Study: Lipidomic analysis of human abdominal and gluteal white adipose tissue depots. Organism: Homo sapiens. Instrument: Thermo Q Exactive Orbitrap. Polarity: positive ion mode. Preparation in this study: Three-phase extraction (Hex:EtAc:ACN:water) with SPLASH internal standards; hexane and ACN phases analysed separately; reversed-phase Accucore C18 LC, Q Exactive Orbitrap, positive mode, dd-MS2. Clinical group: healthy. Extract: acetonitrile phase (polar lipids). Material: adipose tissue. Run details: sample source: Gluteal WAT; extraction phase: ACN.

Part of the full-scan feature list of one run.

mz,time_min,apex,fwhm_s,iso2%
563.4660,12.25,3.7e5,11,-
864.5111,12.25,3.6e5,13,-
932.4986,12.25,1.8e5,11,-
352.2467,12.25,1.5e5,429,-
854.4817,12.25,1.2e5,11,-
464.3750,12.25,1.2e5,204,-
696.6516,12.25,1.2e5,16,-
363.2939,12.25,8.6e4,380,-
593.9451,12.25,7.4e4,29,-
800.6172,12.29,5.5e5,19,-
372.1367,12.29,9.6e4,472,-
527.4050,12.29,7.5e4,131,-
363.3109,12.29,6.7e4,32,-
376.2703,12.29,6.0e4,43,-
758.6071,12.34,5.5e5,41,-
676.5256,12.34,1.7e5,29,-
385.2105,12.34,1.4e5,410,-
551.5524,12.34,1.1e5,11,-
324.2176,12.43,1.2e5,632,-
796.5862,12.47,3.1e5,14,-
631.4926,12.47,1.9e5,16,-
732.5915,12.47,1.7e5,22,-
574.5417,12.47,1.4e5,16,-
600.5213,12.52,4.2e5,35,-
772.5212,12.52,4.0e5,14,-
605.4769,12.52,3.8e5,27,-
626.5373,12.52,2.3e5,24,-
621.4514,12.52,1.1e5,22,-
385.2353,12.52,6.4e4,16,-
298.2463,12.52,6.3e4,30,-
939.7647,12.57,2.9e5,14,-
358.1513,12.57,5.2e4,32,-
312.2536,12.61,6.9e4,369,-
913.7485,12.66,2.0e5,11,-
876.8028,12.66,7.4e4,19,-
848.7712,12.66,6.5e4,13,-
360.1512,12.66,5.9e4,27,-
878.5877,12.70,3.4e5,19,-
788.6943,12.70,1.8e5,19,-
772.5872,12.70,1.3e5,11,-
788.6762,12.70,9.4e4,35,-
300.2176,12.70,7.0e4,103,-
409.2725,12.70,6.4e4,32,-
341.2330,12.70,5.8e4,35,-
432.3331,12.70,5.5e4,13,-
982.2588,12.75,2.1e5,19,76
551.5523,12.75,1.8e5,11,-
946.5760,12.75,1.0e5,13,-
488.3596,12.75,6.9e4,72,-
640.8962,12.75,6.7e4,37,-
261.0930,12.75,6.3e4,19,-
689.5345,12.79,1.1e5,51,-
773.5488,12.79,7.5e4,254,-
359.2055,12.79,7.4e4,251,-
776.5572,12.84,1.4e5,13,-
684.5789,12.84,8.9e4,54,-
385.8738,12.84,7.6e4,246,-
516.3918,12.84,6.2e4,40,-
614.8203,12.84,5.4e4,29,-
371.1021,12.88,8.1e4,13,-
526.8652,12.92,8.3e4,319,-
822.6380,12.92,7.0e4,16,-
738.6243,12.92,6.6e4,11,-
717.5648,12.97,2.4e5,19,-
858.5227,12.97,2.2e5,11,-
875.6244,12.97,1.9e5,24,-
609.5944,12.97,1.3e5,11,-
945.7116,12.97,1.0e5,19,-
712.6104,12.97,9.7e4,78,-
849.6085,12.97,8.2e4,13,-
577.4455,12.97,5.0e4,19,-
918.6971,13.01,4.3e5,13,-
315.2537,13.06,6.3e4,111,-
614.5364,13.10,1.7e5,19,-
714.5897,13.10,1.7e5,16,-
619.4920,13.10,1.2e5,21,-
647.3852,13.10,6.0e4,70,-
497.4255,13.10,5.8e4,19,-
475.4156,13.15,3.9e5,16,-
786.2544,13.15,3.2e5,13,66
419.3527,13.15,1.5e5,11,-
531.4779,13.15,1.2e5,11,-
764.6415,13.15,6.5e4,19,-
255.1960,13.15,5.9e4,45,-
865.7700,13.15,5.9e4,37,-
780.5908,13.19,4.9e5,13,-
758.2950,13.19,3.3e5,11,63
436.8718,13.19,1.8e5,423,-
759.2806,13.19,1.7e5,11,-
299.0623,13.19,1.5e5,13,-
760.2788,13.19,1.4e5,11,-
776.6170,13.19,1.1e5,24,-
355.0706,13.19,9.4e4,24,-
306.8524,13.19,7.4e4,119,-
372.0668,13.19,6.9e4,292,-
306.2432,13.19,6.8e4,79,-
628.4997,13.19,6.6e4,100,-
283.2271,13.19,5.6e4,24,-
368.8835,13.23,1.9e5,464,-
831.6964,13.23,1.7e5,19,-
426.8427,13.23,9.7e4,265,-
821.6526,13.23,8.7e4,13,-
411.1731,13.23,7.0e4,127,-
409.2724,13.23,5.9e4,19,-
372.1670,13.23,5.3e4,27,-
557.4462,13.23,5.3e4,35,-
962.7221,13.28,1.0e5,11,-
494.8310,13.28,7.7e4,281,-
351.2440,13.28,7.6e4,60,-
421.3361,13.28,6.2e4,27,-
358.8547,13.32,9.3e4,405,-
825.6891,13.32,8.9e4,21,-
453.8625,13.32,6.0e4,27,-
374.0639,13.32,5.7e4,16,-
516.3917,13.37,6.2e4,19,-
439.8729,13.37,5.7e4,19,-
986.7238,13.41,4.7e5,13,-
846.6242,13.41,2.3e5,19,-
756.5924,13.41,1.1e5,44,-
504.8610,13.41,1.1e5,418,-
714.4710,13.41,7.9e4,338,-
492.8856,13.41,6.3e4,108,-
261.0931,13.41,5.4e4,13,-
802.6340,13.46,1.6e5,25,-
626.8464,13.46,6.3e4,32,-
818.1906,13.50,2.0e5,19,66
596.6110,13.50,1.9e5,11,-
424.8980,13.50,9.7e4,359,-
385.2354,13.50,7.3e4,92,-
584.5266,13.50,6.3e4,19,-
724.6106,13.50,6.1e4,14,-
638.5737,13.55,4.8e5,14,-
643.5292,13.55,4.6e5,14,-
603.5236,13.55,4.1e5,14,-
698.5944,13.55,1.4e5,102,-
756.6364,13.55,1.1e5,25,-
781.9835,13.55,7.4e4,178,-
1108.7754,13.60,3.4e5,14,-
1176.2137,13.60,2.3e5,16,-
339.2899,13.60,1.3e5,60,-
612.5580,13.64,5.5e5,14,-
488.3598,13.64,7.2e4,63,-
363.3112,13.64,6.3e4,22,-
752.5587,13.69,5.4e5,14,-
1026.1959,13.69,5.3e5,11,101
780.5919,13.69,3.2e5,14,-
774.5410,13.69,2.7e5,14,-
962.7233,13.69,2.3e5,14,-
360.1513,13.69,6.7e4,38,-
548.8300,13.69,5.8e4,60,-
271.1904,13.69,5.4e4,19,-
295.2126,13.69,5.1e4,19,-
795.6395,13.73,1.8e5,19,-
824.6562,13.73,7.4e4,19,-
821.6528,13.78,3.1e5,25,-
591.4977,13.78,3.0e5,14,-
1116.2465,13.78,2.0e5,14,106
1056.2794,13.78,1.6e5,35,91
299.0625,13.78,1.1e5,11,-
659.4843,13.78,9.9e4,372,-
633.5085,13.82,2.9e5,19,-
654.5692,13.82,1.9e5,44,-
659.5217,13.82,1.1e5,43,-
328.2487,13.82,8.5e4,1082,-
615.4870,13.82,6.0e4,35,-
628.5529,13.87,4.9e5,27,-
299.2225,13.87,5.6e4,16,-
774.6333,13.91,1.2e5,24,-
813.6237,13.91,6.8e4,14,-
903.6563,13.96,2.0e5,19,-
748.6224,13.96,1.5e5,27,-
890.7836,13.96,7.1e4,86,-
505.3916,13.96,6.3e4,27,-
363.3112,13.96,5.7e4,19,-
550.4185,13.96,5.4e4,16,-
1178.2131,14.01,2.6e5,14,-
1176.2144,14.01,2.4e5,14,-
1180.2116,14.01,1.1e5,11,-
968.7044,14.01,1.0e5,11,-
502.4117,14.01,6.0e4,78,-
356.3896,14.01,5.1e4,46,-
946.7238,14.05,3.1e5,13,-
646.6154,14.05,3.1e5,11,-
668.5976,14.05,2.5e5,14,-
483.6479,14.05,1.4e5,396,-
726.6255,14.05,9.1e4,71,-
848.7717,14.05,6.7e4,19,-
593.9455,14.05,6.3e4,49,-
970.7290,14.09,5.2e5,11,-
920.7136,14.09,1.9e5,11,-
257.1001,14.09,5.9e4,38,-
823.7607,14.09,5.9e4,38,-
797.6285,14.14,1.5e5,22,-
792.6735,14.19,1.2e5,16,-
816.6491,14.23,2.3e5,30,-
1118.2441,14.23,1.0e5,32,-
782.4868,14.23,7.0e4,132,-
374.0639,14.23,6.1e4,143,-
827.7022,14.28,4.8e5,32,14
766.6565,14.28,1.2e5,22,-
